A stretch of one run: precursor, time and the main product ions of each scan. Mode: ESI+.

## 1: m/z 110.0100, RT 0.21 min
105.0032 = 100 | 86.9927 = 67 | 100.0242 = 64 | 68.9824 = 42 | 82.0138 = 22 | 106.0038 = 6 | 101.0249 = 4 | 87.9933 = 4 | 69.9831 = 3 | 110.0086 = 2

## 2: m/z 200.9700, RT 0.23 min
190.9884 = 100 | 162.9935 = 25 | 200.9725 = 24 | 134.9986 = 21 | 172.9778 = 16 | 84.9597 = 13 | 191.9892 = 10 | 116.9881 = 7 | 153.0092 = 6 | 144.9830 = 5

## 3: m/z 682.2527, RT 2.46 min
682.2511 = 100 | 361.1466 = 26 | 536.1949 = 23 | 259.7654 = 6 | 191.1000 = 6 | 199.2556 = 5 | 52.9272 = 5 | 178.8005 = 5 | 71.0357 = 4

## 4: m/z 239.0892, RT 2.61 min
239.0890 = 100 | 84.0811 = 8 | 70.0654 = 7 | 139.1228 = 6 | 144.0805 = 5 | 51.0200 = 3

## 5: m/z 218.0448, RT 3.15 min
218.0450 = 100 | 70.0654 = 15 | 202.1180 = 15 | 119.0857 = 12 | 91.0540 = 9 | 72.0811 = 9 | 173.1317 = 8 | 145.1007 = 8 | 148.0384 = 8 | 67.0546 = 7

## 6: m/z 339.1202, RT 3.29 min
339.1198 = 100 | 84.0809 = 5 | 86.0964 = 4 | 276.1958 = 4 | 72.0811 = 3 | 69.0699 = 3 | 70.0655 = 3 | 123.0442 = 3 | 81.0473 = 3 | 235.1425 = 2

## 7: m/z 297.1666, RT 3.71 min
297.1652 = 100 | 136.1118 = 15 | 279.1566 = 14 | 133.0644 = 7 | 81.0698 = 6 | 84.0805 = 6 | 275.0569 = 6 | 278.2208 = 5 | 69.0702 = 5 | 70.0652 = 4

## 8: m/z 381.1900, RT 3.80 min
228.0474 = 100 | 177.0554 = 99 | 95.0854 = 79 | 84.0806 = 68 | 72.0810 = 68 | 357.1811 = 68 | 106.8590 = 60

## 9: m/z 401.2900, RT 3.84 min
401.2910 = 100 | 167.0707 = 7 | 54.8957 = 6

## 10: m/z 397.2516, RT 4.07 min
379.2479 = 100 | 159.1162 = 91 | 82.9077 = 53 | 363.7487 = 50 | 133.1008 = 49 | 96.0444 = 47 | 107.0854 = 46 | 160.8947 = 45 | 81.0702 = 44 | 115.9717 = 43

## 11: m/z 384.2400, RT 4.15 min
384.2417 = 100 | 107.0862 = 13 | 132.0886 = 12 | 95.0855 = 12 | 108.0556 = 12 | 70.0652 = 11 | 100.8582 = 11

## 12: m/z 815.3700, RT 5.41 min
419.1834 = 100 | 355.2219 = 34 | 323.1950 = 32 | 62.9821 = 29 | 481.3142 = 6 | 153.9753 = 4

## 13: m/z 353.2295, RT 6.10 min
353.2295 = 100 | 297.0105 = 2 | 122.9468 = 2 | 197.9390 = 2 | 91.9151 = 2 | 54.0287 = 2 | 53.0208 = 2

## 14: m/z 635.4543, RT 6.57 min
337.2042 = 100 | 355.2155 = 50 | 319.1935 = 29 | 243.0902 = 21 | 338.2078 = 10 | 261.1010 = 7 | 356.2178 = 2 | 378.2316 = 2 | 244.0922 = 2 | 385.2954 = 1

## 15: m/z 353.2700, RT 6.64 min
353.2658 = 100 | 335.1656 = 84 | 333.1500 = 14 | 336.1676 = 9 | 311.1887 = 8 | 81.0699 = 7 | 78.0951 = 6 | 75.0291 = 6

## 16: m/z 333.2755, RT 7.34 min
333.2764 = 100 | 300.8304 = 2 | 163.8584 = 1 | 219.7945 = 1 | 56.9972 = 1

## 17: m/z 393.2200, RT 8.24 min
329.1768 = 100 | 347.1872 = 42 | 309.1504 = 34 | 311.1665 = 11 | 307.1345 = 8 | 327.1620 = 6 | 174.9452 = 5 | 233.2884 = 5 | 114.0234 = 5 | 57.9255 = 4

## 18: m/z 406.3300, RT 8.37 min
360.3231 = 100 | 406.3283 = 89 | 203.1796 = 7 | 201.1638 = 6 | 215.1808 = 6 | 259.7283 = 6 | 177.1636 = 5 | 111.8523 = 5 | 95.1103 = 5

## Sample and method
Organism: Mus musculus
Mass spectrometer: Q Exactive
Sleep: ad libitum
Latitude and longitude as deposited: 42.06 N, 87.67 W
Strain: C57BL/6N
Treatment: MV
Method: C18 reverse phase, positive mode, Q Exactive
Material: stool
Time: necropsy
Extract: methanol-water (1:1)
Dataset: ONR Primary - Stool
